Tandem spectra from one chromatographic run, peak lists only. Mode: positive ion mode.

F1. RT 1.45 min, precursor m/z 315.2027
313.2061=667, 305.9016=423, 303.3008=423, 299.2535=423, 294.9558=432, 293.9258=423, 289.8977=360, 281.2449=306, 277.2148=423, 273.9220=595, 269.1911=360, 256.9532=342, 255.0170=423, 254.9493=1000, 240.9871=657, 240.1273=549, 238.9634=333, 238.1337=450, 238.1122=450, 237.9373=315, 237.1523=468, 235.1406=793, 231.0219=351, 225.1359=360, 217.9668=432, 182.9530=315, 180.9838=333, 178.9441=378, 171.0958=441, 162.9736=882, 161.0970=351, 156.9848=405, 154.9871=369, 154.0004=405, 147.1166=378, 90.9770=459.

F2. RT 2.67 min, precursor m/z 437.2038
435.2430=725, 432.9632=784, 411.3811=922, 398.2297=980, 396.0198=706, 375.9693=784, 365.9722=1000, 357.9592=941, 357.3609=725, 357.1992=784, 350.9437=725, 338.1226=883, 336.8908=804, 333.8958=725, 332.0262=745, 331.9211=765, 329.1685=725, 304.8897=686, 303.8935=686, 293.1042=706, 281.1081=725, 241.1055=784, 240.0902=1000, 227.1194=745, 176.0302=922.

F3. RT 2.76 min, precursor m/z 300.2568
298.1945=408, 291.1185=376, 285.2621=368, 285.1814=360, 283.1898=376, 272.1107=520, 264.7344=392, 264.2432=376, 261.1792=376, 260.0936=360, 258.2500=488, 257.2511=632, 257.0416=608, 240.9896=1000, 239.2388=352, 239.1848=392, 239.1171=400, 238.1705=440, 224.9538=376, 216.9341=376, 214.0951=344, 212.0680=352, 211.0986=456, 211.0581=384, 209.1519=400, 197.9943=512, 189.0908=352, 181.9989=464, 180.9770=384, 179.9621=720, 172.1018=440, 162.9753=800, 152.0094=376, 140.1447=400, 139.0522=376, 131.0942=456.

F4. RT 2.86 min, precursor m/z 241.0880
239.1233=205, 235.0887=223, 225.1449=196, 220.0159=241, 211.1131=232, 203.1031=201, 202.0659=201, 198.1371=210, 195.1075=188, 187.1262=170, 182.0795=192, 180.9832=549, 179.0668=388, 175.0795=196, 169.1548=223, 167.0859=179, 165.0937=322, 165.0191=170, 162.9751=1000, 159.0657=201, 156.9799=183, 156.0589=174, 155.0019=192, 152.1150=228, 151.0812=241, 151.0495=188, 149.0923=214, 149.0219=250, 138.9865=232, 134.9769=170, 125.0738=219, 119.0841=223, 115.9803=188, 113.0593=255, 101.0205=214, 95.0834=210.

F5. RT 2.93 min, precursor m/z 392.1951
377.2322=183, 376.7262=179, 376.2269=1000, 345.1944=199, 344.2021=325, 342.1884=179, 334.1578=187, 333.1330=207, 329.1737=285, 327.1684=240, 325.1742=215, 311.1574=183, 269.1455=179, 260.1482=195, 251.1367=219, 233.1132=264, 225.1658=179, 221.0057=179, 219.9746=179, 219.1050=374, 208.0715=183, 197.0604=195, 165.1269=191, 161.1046=228, 152.0536=183, 149.1312=272, 149.0486=199, 149.0226=533, 147.0780=207, 137.1001=252, 137.0396=223, 118.9387=203, 116.0511=187, 107.0530=207, 105.0696=191, 91.0549=228.

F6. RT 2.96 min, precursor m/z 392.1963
376.2303=1000, 375.2158=713, 367.2103=489, 362.2216=511, 359.1888=489, 359.1195=511, 327.1898=479, 315.1568=479, 288.1186=521, 261.1389=617, 261.0924=468, 249.1511=564, 241.1488=489, 232.9308=521, 227.0385=606, 222.1191=458, 216.9751=500, 215.1035=458, 215.0335=532, 209.1324=617, 205.1118=500, 199.0707=532, 198.1006=479, 191.1069=904, 175.1137=479, 152.0806=489, 149.0224=915, 140.0556=468, 139.0404=511, 137.0651=670, 131.8333=500, 119.0884=532, 115.0544=575, 115.0032=511, 110.0669=532, 93.0726=681.

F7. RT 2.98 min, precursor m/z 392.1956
390.2012=986, 389.2461=449, 389.1885=885, 376.2254=558, 375.2332=377, 374.2147=1000, 373.2075=406, 358.1776=399, 354.1301=363, 351.9060=348, 346.0709=435, 318.1803=457, 312.9850=363, 305.2234=435, 294.1236=500, 279.1459=544, 268.2714=355, 247.1797=391, 237.0879=370, 237.0389=334, 228.1490=363, 225.1120=667, 223.1462=377, 195.1172=377, 175.1170=442, 175.0716=674, 175.0400=370, 152.0585=341, 150.1266=341, 150.0261=363, 149.0227=464, 145.1037=420, 135.0802=355, 130.9417=370, 113.0402=363, 107.0529=348.

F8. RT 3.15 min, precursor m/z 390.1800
387.1720=561, 355.1775=311, 337.2340=331, 337.1902=311, 333.2671=324, 329.1780=568, 329.0745=378, 299.1639=392, 285.1443=304, 279.1591=304, 276.1324=318, 269.1518=324, 267.1644=318, 267.1384=311, 251.1302=304, 211.0984=318, 210.9799=311, 210.1081=372, 201.8932=331, 180.1089=331, 175.0347=318, 171.1191=304, 167.0333=412, 165.0245=419, 159.0865=365, 157.0928=318, 149.0225=1000, 147.1045=304, 139.1037=304, 128.0640=351, 113.0402=365, 111.0794=365, 111.0228=345, 109.0672=338, 107.9688=324, 105.0736=568.

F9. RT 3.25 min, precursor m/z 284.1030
282.1019=262, 259.0868=576, 255.2519=291, 247.1170=250, 244.1797=343, 243.1486=279, 243.0959=262, 240.1333=256, 236.9193=285, 229.1898=279, 225.0014=285, 223.0866=273, 222.1219=279, 220.2135=262, 219.2079=256, 219.1018=262, 209.0827=244, 204.9635=285, 204.1095=1000, 201.0798=250, 196.9932=262, 187.1777=285, 181.0847=250, 178.1729=372, 175.0425=256, 166.0717=587, 160.0884=320, 159.0755=256, 152.0535=256, 151.0126=256, 124.9913=244, 118.9060=256, 109.0298=291, 107.0631=238, 103.0764=262, 100.0210=326.

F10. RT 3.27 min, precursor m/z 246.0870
244.2638=150, 243.1364=106, 234.1013=116, 229.1207=81, 225.0970=81, 216.0295=79, 215.9622=83, 215.0743=104, 211.1390=85, 210.1272=206, 208.1145=139, 205.1032=89, 203.1080=254, 198.0782=106, 195.1185=104, 194.0999=85, 193.1310=102, 189.0907=94, 175.1084=94, 175.0847=81, 171.0994=316, 170.0974=1000, 163.0498=94, 158.0922=333, 158.0685=83, 157.0875=784, 156.0793=258, 154.0645=104, 153.0857=92, 150.0607=92, 143.0714=185, 136.9766=94, 133.0606=92, 130.9712=104, 129.0656=96, 111.0753=85.

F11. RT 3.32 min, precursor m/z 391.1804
389.1944=1000, 375.2227=181, 374.2188=163, 373.2066=268, 365.1887=142, 358.2212=554, 357.2137=210, 347.2154=189, 345.1703=244, 344.2191=142, 342.1183=147, 340.1876=150, 329.2131=157, 327.2366=142, 325.1561=147, 298.9301=142, 297.1475=152, 284.1227=139, 276.1451=192, 273.1467=155, 262.1263=278, 245.0742=155, 243.1066=136, 209.1184=155, 197.0966=157, 193.1172=207, 185.0797=147, 181.0908=244, 181.0527=139, 172.0861=144, 167.0344=220, 166.0680=210, 149.0238=346, 140.0486=178, 127.0439=144, 56.0693=150.

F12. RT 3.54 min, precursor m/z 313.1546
311.1656=273, 311.1116=152, 310.1964=184, 308.2337=176, 293.1791=180, 286.2238=172, 280.9170=227, 279.2123=238, 272.1565=152, 266.0956=203, 254.0202=156, 248.9846=234, 248.1329=262, 247.2512=180, 247.1294=1000, 240.0316=195, 235.2350=156, 235.1282=277, 233.1503=160, 233.1097=191, 230.9673=273, 224.0981=168, 199.1605=254, 193.0867=176, 187.9325=152, 183.0729=164, 169.0977=152, 161.0995=180, 158.9627=191, 155.0761=172, 149.1311=168, 143.0809=176, 135.0438=156, 125.0581=148, 119.0037=238, 97.0626=152.

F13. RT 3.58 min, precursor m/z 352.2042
350.1907=393, 333.1908=542, 317.3680=310, 307.1873=315, 290.1788=476, 287.1638=1000, 280.1428=327, 276.0961=310, 263.1602=304, 262.1478=292, 261.1437=286, 245.1515=292, 243.1735=470, 237.1474=351, 235.8946=286, 231.1344=304, 229.1331=286, 223.1298=315, 219.1078=322, 207.1053=530, 199.1464=280, 199.1136=822, 193.1183=322, 178.9626=327, 171.1191=286, 169.1210=322, 165.1311=446, 157.1019=339, 157.0845=387, 155.1084=411, 147.1176=286, 140.0531=381, 135.1155=292, 133.0651=345, 113.0677=315, 108.0822=315.

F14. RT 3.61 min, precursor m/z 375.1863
373.2009=1000, 373.1205=220, 370.3089=242, 360.2177=210, 355.1898=220, 333.0387=382, 331.2184=215, 329.2373=215, 327.1972=215, 312.9182=280, 299.2124=312, 295.1756=215, 275.1583=220, 272.8760=220, 271.1697=210, 267.1224=215, 259.1320=204, 258.1625=285, 249.9212=258, 248.1348=242, 241.1675=366, 235.1132=215, 217.1423=328, 203.1420=237, 199.1101=220, 195.1047=247, 191.1015=231, 190.1100=263, 159.0883=350, 151.0788=317, 148.1247=215, 143.0739=285, 142.0761=263, 134.9977=204, 109.1089=231, 105.0696=204.

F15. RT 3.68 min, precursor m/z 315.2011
313.2126=789, 313.1810=763, 296.0892=671, 295.9725=487, 271.1991=487, 269.1585=539, 267.1581=605, 258.9334=487, 257.1693=645, 255.0297=487, 243.1333=474, 239.1593=829, 239.1203=579, 237.1462=513, 235.0461=566, 234.9576=868, 229.1509=474, 223.9137=618, 223.0749=632, 214.9169=500, 197.0576=605, 185.0743=724, 182.1332=724, 182.1010=605, 181.1063=539, 169.0953=566, 158.9653=552, 149.1045=829, 146.1025=658, 133.1203=552, 131.0874=737, 128.0618=592, 125.1383=684, 111.1152=816, 109.1006=724, 107.0838=1000.

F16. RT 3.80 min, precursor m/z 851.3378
835.1335=35, 814.3990=33, 808.1203=33, 808.0103=38, 806.1251=37, 792.1658=35, 788.5861=32, 771.9199=57, 741.0482=33, 710.2656=34, 706.7492=40, 693.3787=35, 692.7292=32, 596.7082=33, 515.8821=33, 489.9002=35, 480.2123=37, 474.9428=38, 462.0800=37, 454.1893=32, 441.2381=49, 440.1948=32, 439.1940=114, 438.1958=323, 437.1927=1000, 435.2364=35, 401.1717=33, 393.2218=43, 379.2597=40, 359.2176=36, 344.9873=34, 333.0458=42, 325.0593=37, 315.6622=37, 307.1555=37, 226.9546=38.

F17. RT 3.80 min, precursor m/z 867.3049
865.5266=67, 833.3809=62, 821.9221=56, 805.1594=88, 771.0247=88, 720.1993=55, 679.6638=55, 583.0146=64, 456.1577=43, 455.9506=59, 455.3560=58, 455.1706=108, 454.1695=175, 453.1665=1000, 452.1628=41, 437.1923=99, 411.1997=56, 359.2365=53, 302.3730=59, 289.0481=67, 239.1295=58, 107.9647=61.

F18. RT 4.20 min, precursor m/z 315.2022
313.2108=1000, 313.1843=300, 313.1400=291, 301.1980=230, 298.1946=169, 295.9486=230, 282.9483=291, 275.1979=207, 271.9467=202, 271.1778=230, 255.1251=244, 251.1557=197, 244.1675=296, 239.1593=253, 239.1172=216, 236.9716=169, 226.9606=216, 225.2196=216, 216.8492=197, 215.8747=192, 214.9111=174, 209.1293=192, 199.1129=244, 197.0772=178, 179.0932=221, 175.0164=202, 170.1058=188, 158.9629=183, 157.1021=178, 149.0632=460, 133.0652=211, 132.0848=197, 119.9345=164, 117.1058=169, 107.0798=230, 105.0676=192.

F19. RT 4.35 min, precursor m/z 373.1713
371.2834=644, 371.2492=780, 371.2010=661, 370.2626=712, 358.2038=593, 354.3734=695, 337.2377=678, 331.1602=627, 329.1458=712, 327.1501=627, 314.1474=712, 313.1432=695, 312.0071=644, 299.1984=831, 293.2097=610, 289.1494=593, 278.9099=797, 268.2680=746, 268.1539=746, 257.1148=882, 236.0841=763, 234.9910=1000, 228.1068=678, 227.1056=848, 221.1031=712, 220.9375=593, 199.1038=864, 196.0867=848, 190.0851=627, 179.1090=899, 171.0645=661, 162.9710=746, 147.0731=593, 142.0760=746, 139.0099=882, 115.0544=797.

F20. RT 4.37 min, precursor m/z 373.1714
371.1426=942, 364.9146=529, 357.1388=633, 356.2145=633, 353.2131=677, 341.1729=633, 337.2485=544, 332.0187=633, 331.2216=692, 327.1571=647, 315.9447=603, 307.8564=809, 303.8794=692, 293.1755=529, 292.8520=603, 290.1380=559, 289.1290=736, 276.8800=692, 268.2613=618, 251.1175=647, 249.2137=588, 245.1942=647, 229.1114=515, 227.1085=662, 221.1119=677, 220.1101=853, 220.0393=765, 211.9346=794, 206.1329=750, 199.1126=750, 193.1253=515, 193.0866=1000, 179.0557=618, 160.0833=603, 157.0971=706, 134.9536=603.

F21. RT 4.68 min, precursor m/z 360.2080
358.3697=506, 358.1927=696, 346.9116=696, 343.2195=658, 329.2336=506, 317.0493=595, 315.1957=557, 301.1426=570, 277.1949=658, 273.9813=557, 264.9579=620, 263.1184=506, 247.1422=570, 226.9576=1000, 217.1598=506, 193.0536=544, 181.0849=557, 179.0931=620, 166.0665=709, 165.0783=658, 157.1020=633, 155.0985=506, 153.0518=531, 152.0831=595, 150.9761=570, 148.1198=506, 146.1001=544, 140.0534=975, 137.0416=519, 134.1045=772, 132.0824=531, 117.0676=683, 105.0695=595, 99.0168=620, 97.0117=608, 87.0319=734.

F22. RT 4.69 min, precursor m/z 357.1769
348.1949=859, 342.1993=521, 329.6922=718, 329.1902=563, 314.1687=648, 292.9306=676, 288.9196=591, 288.1626=507, 287.1705=634, 285.1797=1000, 280.8538=563, 273.1520=507, 260.1462=620, 235.0063=578, 233.1253=704, 201.1054=535, 197.1358=718, 193.0979=648, 179.0905=563, 172.1148=563, 167.0859=634, 166.0675=620, 157.1045=746, 152.0512=732, 149.1336=774, 141.9575=732, 141.0535=591, 140.0521=915, 117.0684=408, 111.0271=732, 100.0171=605.

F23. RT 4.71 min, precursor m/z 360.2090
358.2032=536, 342.3059=439, 332.1785=325, 328.2111=1000, 324.1129=406, 290.9283=382, 286.2253=398, 276.9629=382, 264.1876=366, 260.1412=861, 247.1349=471, 245.2317=358, 241.1611=333, 241.1117=398, 224.9239=382, 220.9257=350, 216.0821=390, 214.1766=406, 210.1370=374, 204.0787=382, 180.0836=358, 166.0666=325, 159.1127=341, 158.9677=350, 158.1042=447, 157.1019=325, 148.1149=390, 147.1021=423, 140.0533=544, 123.1145=423, 121.0964=382, 119.0732=374, 116.0639=463, 114.0430=325, 107.0694=447, 106.0651=341.

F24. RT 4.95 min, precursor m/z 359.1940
357.2546=274, 357.1946=1000, 357.1461=433, 348.2690=287, 329.2082=274, 326.0679=366, 317.2051=293, 302.3106=311, 302.0581=262, 300.1628=305, 299.1593=311, 285.1914=323, 272.8758=250, 271.1662=262, 268.0009=274, 261.9997=305, 247.1484=262, 239.1478=268, 235.1161=274, 233.1191=372, 232.9733=262, 230.1487=262, 228.1820=360, 207.1397=311, 187.0716=262, 179.0933=293, 175.0584=311, 148.1367=280, 145.1037=274, 140.0541=342, 139.0075=262, 131.0919=451, 120.0892=250, 110.9767=268, 101.0004=287, 64.9146=348.

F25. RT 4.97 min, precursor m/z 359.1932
357.2597=328, 357.1999=1000, 357.1517=252, 348.8633=232, 343.2599=202, 343.2213=192, 335.7852=257, 331.2001=257, 328.2068=359, 326.1721=217, 320.0140=222, 301.0872=197, 299.1605=202, 289.1393=232, 285.1869=227, 275.9870=222, 261.0762=187, 260.1544=192, 252.9780=217, 250.1507=323, 247.1515=268, 225.0522=197, 216.9398=242, 216.1113=257, 198.1062=192, 181.1035=222, 179.0957=227, 177.0885=232, 172.1017=283, 169.1003=192, 166.0638=187, 151.0983=212, 149.0315=323, 129.0538=263, 110.0690=247, 103.0542=283.

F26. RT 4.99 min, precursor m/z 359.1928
357.2577=600, 357.2004=1000, 357.1497=623, 328.2269=217, 325.1682=234, 318.0418=320, 312.9038=217, 311.1677=223, 310.1858=308, 297.1851=200, 296.2872=200, 294.2394=383, 293.1688=229, 290.9113=211, 279.1225=229, 266.1540=257, 261.1630=251, 260.1576=251, 259.1413=246, 247.1421=206, 235.1556=234, 232.9034=326, 217.1215=200, 186.0525=223, 161.1045=286, 159.0856=257, 140.0580=343, 139.0614=297, 133.0835=257, 128.0550=211, 91.0529=206.

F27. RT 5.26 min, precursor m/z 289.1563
287.1668=728, 287.1076=782, 276.0896=818, 273.2206=1000, 271.2483=691, 271.1664=746, 269.2173=818, 269.1683=637, 265.0907=764, 249.1386=837, 229.9949=709, 220.9583=673, 220.9317=837, 213.1559=691, 212.9062=728, 207.2114=673, 207.1671=527, 187.1425=746, 187.0418=782, 164.9863=637, 160.1327=691, 158.1194=564, 146.0928=673, 142.1354=855, 130.9121=837.

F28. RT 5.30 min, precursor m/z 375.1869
373.1985=577, 359.2100=240, 358.2039=301, 357.2023=250, 339.3089=245, 336.9164=230, 335.0237=255, 334.1467=235, 329.1732=1000, 321.2538=271, 320.1956=245, 319.1944=250, 314.9096=235, 313.1699=225, 299.1694=321, 293.9018=230, 288.9229=413, 275.1350=250, 273.1558=245, 269.1943=332, 262.1543=255, 259.1318=240, 248.1315=220, 246.1206=235, 243.0340=235, 242.1880=296, 237.1399=286, 231.0702=225, 229.1086=245, 223.1330=235, 222.0835=281, 207.1226=225, 197.1441=250, 187.1479=245, 133.0973=235, 127.1448=230.

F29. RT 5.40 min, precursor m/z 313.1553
311.2546=754, 311.1800=607, 291.1287=689, 283.2595=754, 271.1761=820, 270.1647=689, 265.1781=623, 256.0665=705, 254.8994=1000, 245.1508=820, 242.9782=639, 231.8966=737, 230.8959=918, 219.0932=672, 217.1158=689, 212.1608=721, 196.9654=656, 177.1230=934, 171.0073=705, 165.0067=820, 158.9001=639, 149.0219=590, 143.9485=771, 138.9724=934, 135.0416=672, 131.8219=754.

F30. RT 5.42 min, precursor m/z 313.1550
311.2531=500, 311.2235=351, 311.1707=1000, 311.1275=283, 310.1371=351, 309.1324=366, 287.1066=283, 280.9272=381, 277.0261=455, 271.2254=396, 271.1468=306, 251.0611=276, 243.9438=261, 230.1579=351, 229.0726=418, 224.0745=276, 217.1188=672, 197.8152=276, 194.1998=351, 183.0634=582, 149.1556=269.

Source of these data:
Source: Cyanobacteria
Acquired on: maXis
Preparation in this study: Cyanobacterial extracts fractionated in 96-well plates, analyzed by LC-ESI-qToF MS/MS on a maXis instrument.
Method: LC-ESI-qToF MS/MS, maXis
Title: Cyanobacteria
MassIVE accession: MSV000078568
